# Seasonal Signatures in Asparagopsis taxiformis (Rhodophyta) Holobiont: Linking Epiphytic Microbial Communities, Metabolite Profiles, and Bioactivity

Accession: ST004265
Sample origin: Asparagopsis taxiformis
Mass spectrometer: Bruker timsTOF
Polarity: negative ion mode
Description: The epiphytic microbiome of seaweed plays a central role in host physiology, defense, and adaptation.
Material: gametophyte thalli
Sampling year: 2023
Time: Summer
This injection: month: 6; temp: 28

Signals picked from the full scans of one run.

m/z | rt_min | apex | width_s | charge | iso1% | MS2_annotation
136.9245 | 0.42 | 1.4e4 | 10 | - | - |
138.9224 | 0.42 | 1.4e4 | 10 | - | - |
182.9124 | 0.45 | 8.7e3 | 8 | - | - |
180.9145 | 0.45 | 8.3e3 | 10 | - | - |
118.9987 | 0.45 | 7.5e3 | 7 | - | - |
137.0092 | 0.45 | 6.3e3 | 7 | - | - |
296.6875 | 0.45 | 4.2e3 | 14 | - | - |
182.8252 | 0.48 | 1.2e5 | 9 | - | - |
276.8206 | 0.48 | 8.6e4 | 7 | - | - |
274.8227 | 0.48 | 8.3e4 | 7 | - | - |
281.9174 | 0.48 | 6.9e4 | 7 | - | - |
177.8697 | 0.48 | 6.8e4 | 7 | - | - |
201.9910 | 0.48 | 6.7e4 | 7 | - | - |
180.8273 | 0.48 | 6.6e4 | 9 | - | - |
199.9930 | 0.48 | 6.5e4 | 7 | - | - |
184.8231 | 0.48 | 6.0e4 | 7 | - | - |
160.8433 | 0.48 | 5.3e4 | 9 | - | - |
279.9196 | 0.48 | 3.5e4 | 7 | - | - |
179.8677 | 0.48 | 3.4e4 | 7 | - | - |
283.9155 | 0.48 | 3.3e4 | 7 | - | - |
175.8718 | 0.48 | 3.3e4 | 7 | - | - |
272.8247 | 0.48 | 3.2e4 | 7 | - | - |
278.8185 | 0.48 | 2.8e4 | 7 | - | - |
158.8453 | 0.48 | 2.8e4 | 7 | - | - |
162.8412 | 0.48 | 2.6e4 | 7 | - | - |
279.7782 | 0.48 | 2.1e4 | 7 | - | - |
281.7760 | 0.48 | 2.0e4 | 7 | - | - |
259.7943 | 0.48 | 1.9e4 | 7 | - | - |
257.7960 | 0.48 | 1.8e4 | 7 | - | - |
378.8703 | 0.48 | 1.6e4 | 5 | - | - |
380.8683 | 0.48 | 1.6e4 | 5 | - | - |
116.9831 | 0.48 | 1.6e4 | 9 | - | - |
222.9074 | 0.48 | 1.4e4 | 7 | - | - |
200.8667 | 0.48 | 8.4e3 | 9 | - | - |
262.7513 | 0.48 | 7.9e3 | 5 | - | - |
198.8688 | 0.48 | 7.1e3 | 9 | - | - |
138.9806 | 0.48 | 5.0e3 | 9 | - | - |
172.8432 | 0.51 | 8.9e6 | 7 | 1 | 1 |
170.8452 | 0.51 | 4.5e6 | 7 | 1 | 1 |
262.8388 | 0.51 | 2.8e6 | 7 | 1 | 3 |
216.8333 | 0.51 | 2.3e6 | 7 | 1 | 2 |
260.8410 | 0.51 | 1.4e6 | 7 | 1 | 3 |
214.8353 | 0.51 | 1.2e6 | 7 | 1 | 2 |
244.8283 | 0.51 | 7.2e5 | 7 | 1 | 3 |
490.6637 | 0.51 | 3.7e5 | 5 | - | - |
242.8303 | 0.51 | 3.6e5 | 7 | 1 | 3 |
508.6744 | 0.51 | 3.4e5 | 5 | - | - |
488.6658 | 0.51 | 2.6e5 | 5 | - | - |
492.6617 | 0.51 | 2.5e5 | 5 | - | - |
506.6764 | 0.51 | 2.2e5 | 5 | - | - |
510.6726 | 0.51 | 2.1e5 | 5 | - | - |
342.7652 | 0.51 | 1.8e5 | 7 | - | - |
344.7632 | 0.51 | 1.7e5 | 7 | - | - |
220.8297 | 0.51 | 1.7e5 | 5 | - | - |
218.8490 | 0.51 | 1.3e5 | 7 | - | - |
526.6851 | 0.51 | 1.2e5 | 5 | - | - |
128.8934 | 0.51 | 1.1e5 | 5 | - | - |
524.6872 | 0.51 | 7.9e4 | 5 | - | - |
346.7378 | 0.51 | 7.8e4 | 9 | 1 | 4 |
528.6829 | 0.51 | 7.6e4 | 5 | - | - |
220.8469 | 0.51 | 6.9e4 | 7 | - | - |
486.6680 | 0.51 | 6.2e4 | 5 | - | - |
494.6599 | 0.51 | 5.9e4 | 5 | - | - |
530.6568 | 0.51 | 5.8e4 | 5 | - | - |
346.7613 | 0.51 | 5.8e4 | 7 | - | - |
340.7672 | 0.51 | 5.7e4 | 7 | - | - |
504.6784 | 0.51 | 5.4e4 | 5 | - | - |
512.6706 | 0.51 | 5.1e4 | 5 | - | - |
512.6466 | 0.51 | 4.8e4 | 5 | - | - |
528.6600 | 0.51 | 4.0e4 | 5 | - | - |
266.8178 | 0.51 | 3.9e4 | 5 | - | - |
218.8892 | 0.51 | 3.7e4 | 7 | - | - |
344.7405 | 0.51 | 3.3e4 | 9 | - | - |
514.6440 | 0.51 | 2.9e4 | 5 | - | - |
130.8908 | 0.51 | 2.9e4 | 5 | - | - |
350.7338 | 0.51 | 2.6e4 | 9 | - | - |
366.7451 | 0.51 | 2.3e4 | 5 | - | - |
364.7472 | 0.51 | 2.2e4 | 5 | - | - |
142.9175 | 0.51 | 2.1e4 | 12 | - | - |
190.8986 | 0.51 | 1.9e4 | 5 | - | - |
140.9195 | 0.51 | 1.8e4 | 12 | - | - |
192.8966 | 0.51 | 1.6e4 | 7 | - | - |
176.9020 | 0.51 | 1.4e4 | 5 | - | - |
103.0039 | 0.51 | 1.2e4 | 9 | - | - |
202.8987 | 0.51 | 1.1e4 | 7 | - | - |
324.7551 | 0.51 | 1.1e4 | 5 | - | - |
174.9040 | 0.51 | 1.1e4 | 10 | - | - |
204.8970 | 0.51 | 1.1e4 | 7 | - | - |
196.8893 | 0.51 | 1.0e4 | 9 | - | - |
326.7527 | 0.51 | 9.3e3 | 7 | - | - |
466.6579 | 0.51 | 7.3e3 | 5 | - | - |
120.9698 | 0.51 | 6.8e3 | 7 | - | - |
160.9225 | 0.51 | 6.1e3 | 5 | - | - |
162.9204 | 0.51 | 5.7e3 | 5 | - | - |
174.8815 | 0.51 | 4.3e3 | 7 | - | - |
268.8279 | 0.51 | 4.0e3 | 7 | - | - |
176.9363 | 0.51 | 3.6e3 | 12 | - | - |
250.7541 | 0.54 | 6.6e4 | 7 | - | - |
252.7522 | 0.54 | 6.2e4 | 7 | - | - |
256.8284 | 0.54 | 4.6e4 | 5 | - | - |
332.7287 | 0.54 | 4.5e4 | 7 | - | - |
334.7265 | 0.54 | 4.4e4 | 7 | - | - |
254.8305 | 0.54 | 3.5e4 | 7 | - | - |
252.8334 | 0.54 | 2.4e4 | 7 | - | - |
248.7561 | 0.54 | 2.2e4 | 7 | - | - |
254.7499 | 0.54 | 2.0e4 | 7 | - | - |
228.8334 | 0.54 | 1.3e4 | 9 | - | - |
386.7377 | 0.54 | 1.3e4 | 7 | - | - |
250.8354 | 0.54 | 1.2e4 | 7 | - | - |
376.7493 | 0.54 | 1.0e4 | 7 | - | - |
180.8423 | 0.54 | 9.3e3 | 14 | - | - |
296.7424 | 0.54 | 8.3e3 | 7 | - | - |
520.5900 | 0.54 | 8.3e3 | 7 | - | - |
178.8446 | 0.54 | 8.0e3 | 14 | - | - |
294.7441 | 0.54 | 7.8e3 | 7 | - | - |
522.5877 | 0.54 | 7.6e3 | 9 | - | - |
230.8313 | 0.54 | 6.7e3 | 9 | - | - |
120.9109 | 0.54 | 5.3e3 | 11 | - | - |
360.8167 | 0.54 | 5.2e3 | 7 | - | - |
438.6667 | 0.54 | 4.8e3 | 7 | - | - |
118.9130 | 0.54 | 4.6e3 | 12 | - | - |
326.8332 | 0.54 | 4.2e3 | 7 | - | - |
288.7382 | 0.57 | 1.2e5 | 5 | - | - |
302.7896 | 0.57 | 1.9e4 | 11 | - | - |
304.7869 | 0.57 | 1.3e4 | 11 | - | - |
134.9857 | 0.57 | 1.3e4 | 11 | - | - |
300.7920 | 0.57 | 8.9e3 | 11 | - | - |
202.8363 | 0.57 | 8.3e3 | 16 | - | - |
136.9828 | 0.57 | 4.4e3 | 9 | - | - |
380.7147 | 0.60 | 3.3e5 | 12 | - | - |
200.8383 | 0.60 | 1.5e4 | 16 | - | - |
198.8404 | 0.60 | 8.7e3 | 16 | - | - |
322.8099 | 0.60 | 6.0e3 | 7 | - | - |
327.9058 | 0.60 | 3.8e3 | 9 | - | - |
267.8205 | 0.60 | 3.6e3 | 12 | - | - |
223.8708 | 0.60 | 3.2e3 | 10 | - | - |
126.9052 | 0.63 | 1.2e6 | 16 | - | - |
390.7513 | 0.63 | 3.1e4 | 11 | - | - |
247.9797 | 0.63 | 2.0e4 | 8 | - | - |
392.7496 | 0.63 | 1.8e4 | 9 | - | - |
228.8137 | 0.63 | 1.4e4 | 27 | - | - |
230.8116 | 0.63 | 1.3e4 | 29 | - | - |
375.8924 | 0.63 | 9.5e3 | 6 | - | - |
271.8448 | 0.63 | 6.1e3 | 9 | - | - |
254.8187 | 0.63 | 3.4e3 | 13 | - | - |
226.8316 | 0.66 | 9.6e3 | 24 | - | - |
390.6618 | 0.68 | 3.7e3 | 14 | - | - |
388.6638 | 0.72 | 3.0e3 | 13 | - | - |
276.8000 | 0.74 | 8.9e4 | 19 | - | - |
438.6504 | 0.74 | 6.9e3 | 13 | 1 | 16 |
436.6497 | 0.74 | 4.7e3 | 11 | - | - |
188.9057 | 0.76 | 1.3e4 | 23 | - | - |
228.8511 | 0.76 | 4.8e3 | 21 | - | - |
372.8236 | 0.78 | 1.4e4 | 25 | - | - |
232.8470 | 0.80 | 5.0e3 | 22 | - | - |
214.8942 | 0.82 | 1.4e4 | 19 | - | - |
230.8490 | 0.82 | 9.5e3 | 24 | - | - |
212.8964 | 0.84 | 1.1e4 | 19 | - | - |
256.8462 | 0.89 | 4.8e4 | 45 | 1 | 5 |
258.8440 | 0.91 | 9.8e4 | 42 | 1 | 5 |
217.0036 | 1.89 | 7.2e3 | 205 | - | - |
206.8623 | 2.17 | 6.5e3 | 49 | - | - |
202.8675 | 2.29 | 7.0e3 | 52 | - | - |
204.8651 | 2.36 | 1.3e4 | 51 | - | - |
222.9154 | 3.47 | 3.8e3 | 314 | - | - |
246.8173 | 3.61 | 1.4e4 | 62 | - | - |
248.8151 | 3.66 | 3.0e4 | 66 | 1 | 5 |
252.8103 | 3.66 | 5.1e3 | 63 | - | - |
328.8802 | 3.85 | 3.1e3 | 230 | - | - |
372.8234 | 4.07 | 1.3e4 | 30 | - | - |
420.1879 | 4.28 | 3.0e3 | 7 | - | - |
534.5876 | 4.33 | 4.3e3 | 14 | - | - |
532.5899 | 4.35 | 4.8e3 | 12 | - | - |
294.7628 | 4.38 | 2.6e4 | 50 | - | - |
292.7649 | 4.45 | 2.7e4 | 52 | - | - |
290.7669 | 4.50 | 9.9e3 | 51 | - | - |
284.7737 | 4.54 | 9.1e3 | 15 | - | - |
296.7608 | 4.54 | 8.4e3 | 51 | - | - |
286.7715 | 4.57 | 4.1e3 | 14 | - | - |
282.7761 | 4.59 | 1.0e4 | 15 | - | - |
280.7786 | 4.59 | 4.0e3 | 14 | - | - |
326.7260 | 4.90 | 3.6e4 | 21 | 1 | 4 |
332.7191 | 4.90 | 3.9e3 | 22 | - | - |
328.7237 | 4.92 | 4.1e4 | 22 | 1 | 4 |
324.7280 | 4.92 | 1.1e4 | 20 | - | - |
116.8934 | 4.94 | 3.2e3 | 25 | - | - |
428.8220 | 5.06 | 3.7e3 | 7 | - | - |
138.9403 | 5.17 | 4.2e4 | 10 | - | - |
140.9382 | 5.17 | 4.0e4 | 10 | - | - |
124.9246 | 5.17 | 2.2e4 | 10 | - | - |
126.9225 | 5.17 | 1.9e4 | 10 | - | - |
182.8253 | 5.19 | 3.0e4 | 107 | - | - |
184.8231 | 5.19 | 1.5e4 | 106 | - | - |
180.8273 | 5.22 | 1.6e4 | 101 | - | - |
226.8345 | 5.24 | 3.2e3 | 40 | - | - |
160.8433 | 5.28 | 1.6e5 | 42 | - | - |
370.6753 | 5.32 | 1.2e5 | 38 | - | - |
158.8453 | 5.32 | 7.8e4 | 42 | - | - |
374.6712 | 5.34 | 1.2e5 | 38 | 1 | 4 |
372.6733 | 5.36 | 1.8e5 | 39 | - | - |
162.8412 | 5.36 | 7.6e4 | 42 | - | - |
368.6775 | 5.36 | 3.1e4 | 41 | 1 | 5 |
239.0781 | 5.36 | 1.4e4 | 33 | - | - |
228.8334 | 5.36 | 5.3e3 | 37 | - | - |
418.6776 | 5.36 | 3.4e3 | 28 | - | - |
371.6787 | 5.38 | 4.9e3 | 37 | - | - |
376.6693 | 5.40 | 2.8e4 | 38 | - | - |
418.2003 | 5.42 | 4.4e4 | 8 | 1 | 26 |
373.6766 | 5.42 | 6.4e3 | 39 | - | - |
498.1268 | 5.42 | 4.5e3 | 9 | - | - |
500.1246 | 5.42 | 4.4e3 | 9 | - | - |
440.1829 | 5.42 | 3.8e3 | 9 | - | - |
293.1766 | 5.49 | 9.3e4 | 5 | 1 | 18 |
236.1060 | 5.49 | 3.3e4 | 5 | 1 | 15 |
221.1549 | 5.49 | 1.8e4 | 6 | - | - |
315.1582 | 5.49 | 6.3e3 | 5 | - | - |
157.1236 | 5.49 | 5.6e3 | 10 | - | - |
220.1473 | 5.49 | 4.0e3 | 6 | - | - |
164.0721 | 5.51 | 1.6e4 | 8 | 1 | 11 | C9H10NO2-
374.7117 | 5.64 | 4.3e3 | 81 | - | - |
172.9107 | 5.67 | 3.6e3 | 9 | - | - |
376.7096 | 5.67 | 3.0e3 | 75 | - | - |
167.1079 | 5.98 | 3.7e3 | 6 | - | - |
303.8444 | 6.00 | 5.2e3 | 8 | - | - |
496.1114 | 6.02 | 2.0e4 | 6 | 1 | 26 |
578.0359 | 6.02 | 7.4e3 | 6 | 1 | 24 |
576.0377 | 6.02 | 3.5e3 | 6 | - | - |
140.9383 | 6.03 | 5.9e3 | 10 | - | - |
126.9224 | 6.05 | 1.2e4 | 8 | - | - |
124.9246 | 6.05 | 9.8e3 | 8 | - | - |
516.6586 | 6.05 | 8.3e3 | 6 | - | - |
138.9404 | 6.05 | 6.6e3 | 11 | - | - |
514.6607 | 6.05 | 5.6e3 | 6 | - | - |
518.6566 | 6.05 | 5.5e3 | 6 | - | - |
360.7551 | 6.05 | 3.1e3 | 9 | - | - |
195.1395 | 6.07 | 4.3e3 | 6 | - | - |
171.1392 | 6.09 | 4.5e3 | 7 | - | - |
277.1453 | 6.10 | 1.2e4 | 5 | 1 | 18 | C16H21O4-
218.9316 | 6.12 | 6.4e3 | 7 | - | - |
732.9406 | 6.16 | 1.3e4 | 10 | 1 | 22 |
194.0825 | 6.16 | 3.2e3 | 5 | - | - |
418.6618 | 6.24 | 1.0e4 | 68 | - | - |
206.1553 | 6.24 | 5.8e3 | 8 | - | - |
235.1219 | 6.28 | 1.9e4 | 6 | 1 | 14 |
221.1552 | 6.28 | 1.4e4 | 6 | - | - |
292.1924 | 6.28 | 6.9e3 | 6 | - | - |
372.1189 | 6.28 | 4.2e3 | 6 | - | - |
374.1164 | 6.28 | 3.9e3 | 6 | - | - |
352.2137 | 6.28 | 3.3e3 | 6 | - | - |
506.8332 | 6.28 | 3.0e3 | 54 | - | - |
420.6599 | 6.32 | 9.6e3 | 67 | - | - |
416.6638 | 6.32 | 3.6e3 | 69 | - | - |
223.0287 | 6.35 | 5.5e3 | 6 | - | - |
206.9504 | 6.37 | 7.7e3 | 74 | - | - |
294.9045 | 6.39 | 9.9e3 | 57 | - | - |
400.8689 | 6.39 | 7.8e3 | 60 | - | - |
312.9150 | 6.39 | 4.4e3 | 60 | - | - |
440.8615 | 6.39 | 4.2e3 | 55 | - | - |
334.8970 | 6.42 | 1.1e4 | 60 | - | - |
422.6576 | 6.46 | 3.7e3 | 52 | - | - |
277.1849 | 6.49 | 5.6e3 | 16 | - | - |
292.7651 | 6.51 | 8.3e3 | 50 | - | - |
188.9057 | 6.51 | 4.4e3 | 7 | - | - |
642.7349 | 6.51 | 3.3e3 | 6 | - | - |
228.8138 | 6.53 | 1.2e4 | 10 | - | - |
230.8116 | 6.53 | 1.2e4 | 9 | - | - |
380.7147 | 6.53 | 9.6e3 | 6 | - | - |
290.7670 | 6.53 | 3.2e3 | 38 | - | - |
182.8253 | 6.55 | 3.1e4 | 8 | - | - |
180.8274 | 6.55 | 1.6e4 | 8 | - | - |
184.8232 | 6.55 | 1.5e4 | 9 | - | - |
294.7628 | 6.55 | 7.8e3 | 49 | - | - |
286.7404 | 6.55 | 7.7e3 | 64 | - | - |
734.9557 | 6.55 | 5.4e3 | 15 | 1 | 25 |
284.7419 | 6.55 | 4.7e3 | 31 | - | - |
288.7384 | 6.55 | 3.9e3 | 52 | - | - |
180.8426 | 6.57 | 4.1e3 | 8 | - | - |
178.8446 | 6.57 | 4.1e3 | 8 | - | - |
120.9095 | 6.57 | 3.3e3 | 12 | - | - |
138.9403 | 6.60 | 8.8e4 | 8 | - | - |
140.9382 | 6.60 | 8.0e4 | 8 | - | - |
446.7103 | 6.60 | 3.5e4 | 8 | - | - |
386.6890 | 6.60 | 3.2e4 | 8 | - | - |
444.7124 | 6.60 | 2.4e4 | 8 | - | - |
384.6911 | 6.60 | 2.2e4 | 8 | - | - |
388.6871 | 6.60 | 2.2e4 | 8 | - | - |
430.6968 | 6.60 | 2.1e4 | 8 | - | - |
442.7146 | 6.60 | 6.6e3 | 8 | - | - |
682.4406 | 6.60 | 5.8e3 | 6 | - | - |
390.6862 | 6.60 | 5.7e3 | 6 | - | - |
428.6989 | 6.60 | 5.5e3 | 8 | - | - |
684.4387 | 6.60 | 4.8e3 | 8 | - | - |
686.4365 | 6.60 | 3.7e3 | 5 | - | - |
124.9246 | 6.63 | 9.2e4 | 8 | - | - |
126.9224 | 6.63 | 8.5e4 | 8 | - | - |
432.6947 | 6.63 | 3.2e4 | 8 | - | - |
448.7081 | 6.63 | 2.3e4 | 8 | - | - |
434.6926 | 6.63 | 2.0e4 | 8 | - | - |
468.6134 | 6.63 | 1.1e4 | 8 | - | - |
466.6155 | 6.63 | 9.8e3 | 8 | - | - |
450.7064 | 6.63 | 6.4e3 | 8 | - | - |
465.0934 | 6.63 | 5.9e3 | 10 | - | - |
464.6175 | 6.63 | 5.7e3 | 8 | - | - |
382.6931 | 6.63 | 5.5e3 | 8 | - | - |
436.6902 | 6.63 | 4.8e3 | 6 | - | - |
445.1875 | 6.65 | 6.1e4 | 7 | 1 | 25 |
265.1089 | 6.65 | 1.1e4 | 7 | - | - |
425.1587 | 6.65 | 6.3e3 | 7 | - | - |
467.0906 | 6.65 | 6.3e3 | 8 | - | - |
145.0509 | 6.65 | 6.1e3 | 7 | - | - |
470.6112 | 6.65 | 4.9e3 | 8 | - | - |
385.1662 | 6.65 | 3.0e3 | 7 | - | - |
582.5235 | 6.68 | 1.6e4 | 8 | - | - |
158.8452 | 6.68 | 1.3e4 | 8 | - | - |
162.8413 | 6.68 | 1.2e4 | 8 | - | - |
265.1489 | 6.68 | 1.1e4 | 7 | - | - |
542.5699 | 6.68 | 6.0e3 | 8 | - | - |
216.8335 | 6.68 | 5.9e3 | 11 | - | - |
513.0789 | 6.68 | 4.6e3 | 9 | - | - |
504.5949 | 6.68 | 4.6e3 | 6 | - | - |
506.5927 | 6.68 | 4.1e3 | 8 | - | - |
214.8357 | 6.68 | 3.6e3 | 11 | - | - |
238.7541 | 6.71 | 8.4e4 | 8 | - | - |
240.7521 | 6.71 | 8.2e4 | 8 | - | - |
586.5193 | 6.71 | 5.1e4 | 8 | - | - |
584.5211 | 6.71 | 3.8e4 | 8 | - | - |
588.5174 | 6.71 | 3.7e4 | 8 | - | - |
424.6684 | 6.71 | 2.7e4 | 8 | - | - |
236.7562 | 6.71 | 2.6e4 | 8 | - | - |
242.7500 | 6.71 | 2.5e4 | 8 | - | - |
160.8434 | 6.71 | 2.5e4 | 8 | - | - |
422.6695 | 6.71 | 1.7e4 | 8 | - | - |
426.6662 | 6.71 | 1.5e4 | 8 | - | - |
590.5148 | 6.71 | 1.3e4 | 8 | - | - |
346.7577 | 6.71 | 1.3e4 | 8 | - | - |
344.7600 | 6.71 | 1.2e4 | 8 | - | - |
442.6791 | 6.71 | 6.7e3 | 8 | - | - |
440.6817 | 6.71 | 4.8e3 | 8 | - | - |
444.6774 | 6.71 | 4.2e3 | 8 | - | - |
342.7617 | 6.71 | 4.0e3 | 8 | - | - |
428.6642 | 6.71 | 3.9e3 | 6 | - | - |
348.7555 | 6.71 | 3.7e3 | 6 | - | - |
632.5076 | 6.71 | 3.7e3 | 10 | - | - |
858.8368 | 6.74 | 9.0e3 | 17 | 1 | 24 |
634.5052 | 6.74 | 3.7e3 | 10 | - | - |
291.2005 | 6.75 | 5.4e3 | 11 | - | - |
380.7147 | 6.77 | 1.1e4 | 6 | - | - |
188.9056 | 6.77 | 6.0e3 | 6 | - | - |
750.9062 | 6.81 | 6.7e3 | 19 | - | - |
255.1971 | 6.81 | 4.0e3 | 6 | - | - |
211.1343 | 6.83 | 2.0e4 | 7 | 1 | 12 | C12H19O3-
167.1442 | 6.83 | 5.5e3 | 7 | - | - |
154.0639 | 6.83 | 3.4e3 | 5 | - | - |
594.9645 | 6.85 | 4.3e3 | 5 | - | - |
311.1693 | 6.90 | 1.2e4 | 9 | 1 | 19 |
309.1744 | 6.96 | 4.0e3 | 6 | - | - |
238.7540 | 6.98 | 1.2e5 | 6 | - | - |
240.7520 | 6.98 | 1.2e5 | 6 | - | - |
236.7561 | 6.98 | 4.1e4 | 6 | - | - |
242.7499 | 6.98 | 3.6e4 | 6 | - | - |
584.5037 | 6.98 | 2.3e4 | 5 | - | - |
664.4300 | 6.98 | 2.2e4 | 5 | - | - |
666.4277 | 6.98 | 2.2e4 | 5 | - | - |
424.6683 | 6.98 | 2.0e4 | 6 | - | - |
582.5053 | 6.98 | 1.9e4 | 5 | - | - |
586.5019 | 6.98 | 1.7e4 | 5 | - | - |
662.4320 | 6.98 | 1.5e4 | 5 | - | - |
422.6701 | 6.98 | 1.3e4 | 6 | - | - |
426.6663 | 6.98 | 1.3e4 | 6 | - | - |
668.4255 | 6.98 | 1.3e4 | 5 | - | - |
580.5079 | 6.98 | 7.8e3 | 5 | - | - |
588.5007 | 6.98 | 6.3e3 | 5 | - | - |
660.4335 | 6.98 | 4.8e3 | 5 | - | - |
380.7159 | 6.98 | 4.7e3 | 7 | - | - |
712.4162 | 6.98 | 4.3e3 | 5 | - | - |
305.2161 | 6.98 | 4.0e3 | 10 | - | - |
420.6707 | 6.98 | 3.7e3 | 5 | - | - |
714.4142 | 6.98 | 3.3e3 | 5 | - | - |
228.9323 | 7.02 | 1.2e4 | 96 | - | - |
422.7391 | 7.02 | 1.2e4 | 7 | - | - |
424.7370 | 7.02 | 9.8e3 | 7 | - | - |
294.9044 | 7.02 | 9.0e3 | 94 | - | - |
334.8969 | 7.04 | 9.8e3 | 83 | - | - |
122.9677 | 7.04 | 8.4e3 | 94 | - | - |
400.8687 | 7.04 | 7.0e3 | 64 | - | - |
312.9150 | 7.04 | 4.1e3 | 90 | - | - |
440.8614 | 7.04 | 3.5e3 | 63 | - | - |
204.9136 | 7.04 | 3.5e3 | 67 | - | - |
188.9397 | 7.06 | 2.1e4 | 107 | - | - |
199.1707 | 7.06 | 1.2e4 | 5 | - | - |
344.8289 | 7.06 | 7.4e3 | 7 | - | - |
269.2127 | 7.08 | 4.6e3 | 7 | - | - |
353.2011 | 7.08 | 3.3e3 | 4 | - | - |
182.8253 | 7.11 | 1.1e4 | 8 | - | - |
184.8233 | 7.11 | 5.7e3 | 8 | - | - |
180.8274 | 7.11 | 5.4e3 | 8 | - | - |
470.7256 | 7.13 | 2.5e4 | 6 | - | - |
794.8560 | 7.13 | 4.4e3 | 12 | - | - |
796.8542 | 7.13 | 4.0e3 | 12 | - | - |
325.1851 | 7.15 | 1.2e4 | 11 | 1 | 22 |
